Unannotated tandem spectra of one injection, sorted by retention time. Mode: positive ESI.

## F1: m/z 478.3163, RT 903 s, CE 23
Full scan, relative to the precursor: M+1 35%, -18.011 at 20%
61.896:67 69.887:65 78.097:70 97.066:65 188.075:69 228.963:100 251.119:71 262.989:68 294.028:72

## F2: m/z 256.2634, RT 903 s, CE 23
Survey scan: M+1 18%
256.263:100

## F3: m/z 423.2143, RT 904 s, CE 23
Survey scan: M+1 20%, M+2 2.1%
89.060:1 133.086:1 219.202:1 222.985:1 237.086:1 423.214:100

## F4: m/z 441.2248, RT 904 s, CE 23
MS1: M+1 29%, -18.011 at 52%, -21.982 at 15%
441.191:5 441.224:100 441.298:5

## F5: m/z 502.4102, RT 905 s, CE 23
102.905:44 135.864:37 149.045:49 281.052:59 290.307:33 299.062:100 415.037:75 462.440:33 490.134:35

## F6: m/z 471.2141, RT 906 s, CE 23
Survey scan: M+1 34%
86.112:2 98.002:2 158.154:2 219.123:2 237.133:4 331.222:2 405.322:5 471.214:100

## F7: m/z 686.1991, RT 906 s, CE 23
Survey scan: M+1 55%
221.085:16 227.039:9 228.960:10 228.972:11 239.095:12 299.062:11 341.018:13 355.070:39 356.071:21 357.069:38 359.028:17 361.027:20 429.089:41 430.089:37 431.087:100 643.585:9 644.588:10 686.205:12

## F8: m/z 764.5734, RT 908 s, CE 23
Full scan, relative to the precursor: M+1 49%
85.101:4 102.128:100 202.089:5 386.799:3 424.813:2 607.391:14 663.453:22

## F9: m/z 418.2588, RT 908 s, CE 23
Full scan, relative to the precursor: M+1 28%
55.899:75 80.918:70 83.915:80 167.809:79 228.965:99 418.258:100

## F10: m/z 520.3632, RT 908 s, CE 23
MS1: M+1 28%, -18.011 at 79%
95.989:46 102.109:49 125.874:57 146.074:56 161.885:49 228.972:100

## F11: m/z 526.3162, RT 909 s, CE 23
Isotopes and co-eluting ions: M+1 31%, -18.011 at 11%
133.033:11 133.086:12 195.815:9 327.202:20 367.995:12 398.232:9 441.224:100 445.505:9

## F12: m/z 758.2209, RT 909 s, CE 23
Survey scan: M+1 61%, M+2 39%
149.045:21 184.074:14 202.089:10 221.073:6 221.084:27 225.043:9 228.964:6 239.095:14 281.051:43 295.104:9 299.061:100 341.019:18 355.069:56 359.028:44 415.036:50 429.089:80 503.108:61 521.075:6

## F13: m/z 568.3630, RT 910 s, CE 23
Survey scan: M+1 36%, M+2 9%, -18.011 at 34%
202.068:16 202.078:99 228.969:33 233.295:18 252.030:15 349.939:18 383.764:18 412.694:17 438.383:16 459.411:15 483.272:100 508.818:17

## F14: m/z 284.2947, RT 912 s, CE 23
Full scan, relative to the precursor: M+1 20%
284.294:100

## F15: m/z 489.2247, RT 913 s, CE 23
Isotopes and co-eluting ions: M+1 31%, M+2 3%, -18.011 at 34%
140.826:1 228.969:1 377.187:1 433.250:2 489.225:100

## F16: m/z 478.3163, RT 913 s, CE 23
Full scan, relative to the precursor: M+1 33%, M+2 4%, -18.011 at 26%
187.033:100 216.033:93 359.047:85 462.901:98

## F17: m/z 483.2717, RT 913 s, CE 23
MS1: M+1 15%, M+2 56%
52.900:9 80.948:13 89.060:21 107.967:44 159.071:9 291.211:9 298.211:11 310.766:10 324.169:11 399.177:100 447.651:10 467.359:21

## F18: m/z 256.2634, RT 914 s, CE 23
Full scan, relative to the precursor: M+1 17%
256.263:100

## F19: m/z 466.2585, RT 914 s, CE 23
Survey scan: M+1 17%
56.002:46 86.943:46 107.967:56 154.875:46 164.151:42 202.089:100 303.173:43 369.128:54 381.169:60 438.122:44

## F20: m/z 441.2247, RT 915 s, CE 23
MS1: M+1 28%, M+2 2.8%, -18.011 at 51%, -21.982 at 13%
228.968:1 441.224:100

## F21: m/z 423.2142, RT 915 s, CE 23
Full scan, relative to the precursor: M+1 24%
133.086:1 141.954:1 228.969:1 263.096:1 330.405:1 391.688:1 423.214:100

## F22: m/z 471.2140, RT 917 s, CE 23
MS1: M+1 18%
179.166:2 199.831:1 210.084:2 219.124:2 222.009:2 228.969:2 237.134:3 242.150:1 405.321:4 471.214:100

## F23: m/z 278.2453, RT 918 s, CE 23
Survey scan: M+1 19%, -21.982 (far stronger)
70.943:13 131.852:13 158.887:13 228.965:16 278.245:100

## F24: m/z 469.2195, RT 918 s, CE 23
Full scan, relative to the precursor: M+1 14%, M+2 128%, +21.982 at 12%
59.012:2 70.912:2 111.019:2 134.112:2 188.142:2 199.228:3 200.981:3 272.760:2 301.743:2 328.680:2 349.746:2 427.890:2 469.219:100

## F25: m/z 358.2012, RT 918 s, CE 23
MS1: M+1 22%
146.910:28 358.202:100

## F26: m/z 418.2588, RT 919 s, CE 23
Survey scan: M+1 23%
144.023:48 165.962:48 202.089:78 228.965:100 263.898:47 282.194:47 418.257:75

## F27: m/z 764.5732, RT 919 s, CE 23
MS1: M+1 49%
98.958:3 102.128:100 202.089:5 228.971:3 253.782:3 513.824:3 545.301:3 551.331:5 607.389:14 663.452:22

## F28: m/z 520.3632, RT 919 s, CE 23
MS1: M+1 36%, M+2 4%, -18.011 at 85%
56.902:43 133.087:47 228.959:100 370.004:53 459.717:43

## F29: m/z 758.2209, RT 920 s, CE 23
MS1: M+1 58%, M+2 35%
149.045:11 184.074:7 221.084:22 225.044:8 228.969:9 239.095:16 281.050:45 295.104:8 299.062:100 299.082:9 341.019:18 355.070:42 355.093:5 359.028:35 415.037:37 429.088:65 503.109:51 758.221:9

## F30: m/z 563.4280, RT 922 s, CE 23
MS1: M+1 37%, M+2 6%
228.964:1 563.428:100

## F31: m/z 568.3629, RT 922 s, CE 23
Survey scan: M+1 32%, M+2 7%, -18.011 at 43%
127.151:18 131.022:15 228.966:28 238.993:14 256.232:15 306.974:14 418.073:15 483.272:100 513.022:16 561.942:15

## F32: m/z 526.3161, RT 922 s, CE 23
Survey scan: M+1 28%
61.090:9 62.915:9 64.977:11 107.967:14 228.971:14 327.203:13 332.284:10 441.224:100

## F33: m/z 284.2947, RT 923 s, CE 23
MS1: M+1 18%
284.294:100

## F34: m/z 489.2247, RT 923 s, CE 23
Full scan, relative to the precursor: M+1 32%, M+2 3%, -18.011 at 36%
178.178:1 198.873:1 228.967:1 377.188:1 433.251:1 489.225:100

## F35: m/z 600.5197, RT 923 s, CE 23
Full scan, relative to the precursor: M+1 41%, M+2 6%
69.073:60 100.112:54 157.924:55 176.211:52 202.089:100 415.253:63

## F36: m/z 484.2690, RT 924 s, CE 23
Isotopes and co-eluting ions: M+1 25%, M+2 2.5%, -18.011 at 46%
61.960:3 107.967:12 146.829:3 267.917:3 283.687:3 399.177:29 467.357:6 484.275:100

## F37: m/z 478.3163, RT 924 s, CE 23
62.939:53 69.924:43 77.877:48 228.964:100 401.366:51

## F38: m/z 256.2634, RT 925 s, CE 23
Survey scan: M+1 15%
256.263:100

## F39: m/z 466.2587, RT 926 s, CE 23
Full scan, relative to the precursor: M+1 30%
51.954:12 59.945:15 84.110:15 88.026:12 198.087:12 202.078:100 203.081:15 228.975:15 381.168:24

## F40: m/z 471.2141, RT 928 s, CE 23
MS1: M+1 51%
74.878:2 106.114:2 134.850:2 157.017:2 228.970:3 235.105:2 237.133:3 265.727:2 324.264:2 329.258:2 362.879:2 405.322:4 471.214:100

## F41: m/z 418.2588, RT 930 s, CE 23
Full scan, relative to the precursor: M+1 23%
104.855:79 189.127:79 418.260:100

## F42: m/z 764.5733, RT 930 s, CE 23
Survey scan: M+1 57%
85.101:3 102.128:100 134.109:2 156.927:3 204.030:3 228.966:5 438.235:3 467.375:3 551.328:3 603.552:3 607.394:13 663.452:23

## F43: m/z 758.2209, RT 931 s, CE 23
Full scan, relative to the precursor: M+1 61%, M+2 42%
149.045:15 167.055:8 184.073:9 202.089:9 221.085:21 225.044:13 239.095:22 281.051:42 295.104:9 299.062:100 299.082:7 341.018:17 344.973:6 355.070:40 359.028:45 415.036:47 429.089:78 503.107:68

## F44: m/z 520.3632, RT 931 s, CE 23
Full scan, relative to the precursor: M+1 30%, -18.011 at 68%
82.054:43 167.012:41 202.089:100 501.868:50

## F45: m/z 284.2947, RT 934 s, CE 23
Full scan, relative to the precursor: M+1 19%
284.294:100

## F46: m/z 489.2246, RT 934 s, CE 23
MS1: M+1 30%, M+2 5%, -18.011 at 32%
228.962:1 228.974:1 295.725:1 377.189:1 418.995:1 433.250:1 489.225:100

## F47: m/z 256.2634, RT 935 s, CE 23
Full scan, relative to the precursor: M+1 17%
256.263:100

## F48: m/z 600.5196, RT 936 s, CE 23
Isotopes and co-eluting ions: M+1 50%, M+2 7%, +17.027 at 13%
85.865:40 89.060:43 185.126:48 195.826:45 228.967:100 368.197:53 415.254:55

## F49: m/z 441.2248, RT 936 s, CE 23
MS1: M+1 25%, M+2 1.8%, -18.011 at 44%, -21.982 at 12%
441.224:100 441.298:4

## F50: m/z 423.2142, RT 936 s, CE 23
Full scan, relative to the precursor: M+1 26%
94.861:1 112.108:1 113.861:1 116.970:1 189.824:1 228.965:1 236.093:1 318.680:1 406.804:1 412.985:1 423.214:100

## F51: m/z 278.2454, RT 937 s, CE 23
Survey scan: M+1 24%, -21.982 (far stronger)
57.010:13 95.864:12 105.040:12 135.928:15 144.954:13 189.773:13 228.965:19 278.246:100

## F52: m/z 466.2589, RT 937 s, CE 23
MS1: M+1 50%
59.021:44 107.967:54 202.090:100 227.833:56 254.247:50 257.959:49 381.166:82

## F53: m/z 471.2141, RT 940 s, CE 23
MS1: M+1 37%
70.050:2 228.968:3 229.978:1 231.953:2 237.135:3 405.320:3 471.214:100

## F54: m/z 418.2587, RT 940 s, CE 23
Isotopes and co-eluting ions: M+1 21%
56.982:78 58.071:82 146.959:100 158.194:92 166.895:87 261.812:79 329.190:91

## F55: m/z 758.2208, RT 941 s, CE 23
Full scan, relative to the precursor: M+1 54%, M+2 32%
149.045:14 167.055:6 169.815:6 184.074:14 202.078:29 221.085:17 225.043:10 228.965:10 239.096:22 281.051:57 295.104:11 299.062:100 341.019:15 355.070:51 359.029:31 415.036:46 429.089:63 503.107:67

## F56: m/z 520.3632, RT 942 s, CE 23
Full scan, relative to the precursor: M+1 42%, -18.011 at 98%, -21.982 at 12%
69.932:14 116.984:14 155.896:14 202.078:100 223.222:16 228.970:16 316.861:13

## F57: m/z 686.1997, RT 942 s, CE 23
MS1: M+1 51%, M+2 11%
202.078:33 203.084:6 225.044:10 239.096:9 341.019:13 355.070:25 356.072:13 357.068:42 359.029:18 360.029:12 361.027:22 429.089:46 430.090:34 431.087:100 613.121:6 624.271:9 638.402:6 686.203:12

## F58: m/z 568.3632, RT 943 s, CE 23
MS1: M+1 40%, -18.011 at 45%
74.994:11 96.034:10 152.894:9 153.142:9 202.078:61 228.970:18 323.259:12 326.672:12 343.007:11 357.401:12 423.005:12 483.271:100

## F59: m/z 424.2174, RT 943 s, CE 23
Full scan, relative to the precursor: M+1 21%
58.978:2 79.975:2 145.142:2 191.959:2 202.078:12 424.217:100

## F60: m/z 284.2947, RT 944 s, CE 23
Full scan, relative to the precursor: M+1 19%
284.294:100

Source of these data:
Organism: Homo sapiens
Instrument: Thermo Orbitrap Exploris 240
Study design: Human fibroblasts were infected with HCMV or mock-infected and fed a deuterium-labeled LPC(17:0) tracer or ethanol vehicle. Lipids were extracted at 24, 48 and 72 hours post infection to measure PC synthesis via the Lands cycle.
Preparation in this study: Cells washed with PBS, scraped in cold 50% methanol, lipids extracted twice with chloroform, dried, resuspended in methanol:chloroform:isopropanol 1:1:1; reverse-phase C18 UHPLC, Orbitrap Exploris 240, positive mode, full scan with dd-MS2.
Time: 72 hours post infection
Treatment: HCMV infection (TB40/E-GFP)
Strain: HFF-hTERT fibroblasts
Material: cultured fibroblast cells
Project: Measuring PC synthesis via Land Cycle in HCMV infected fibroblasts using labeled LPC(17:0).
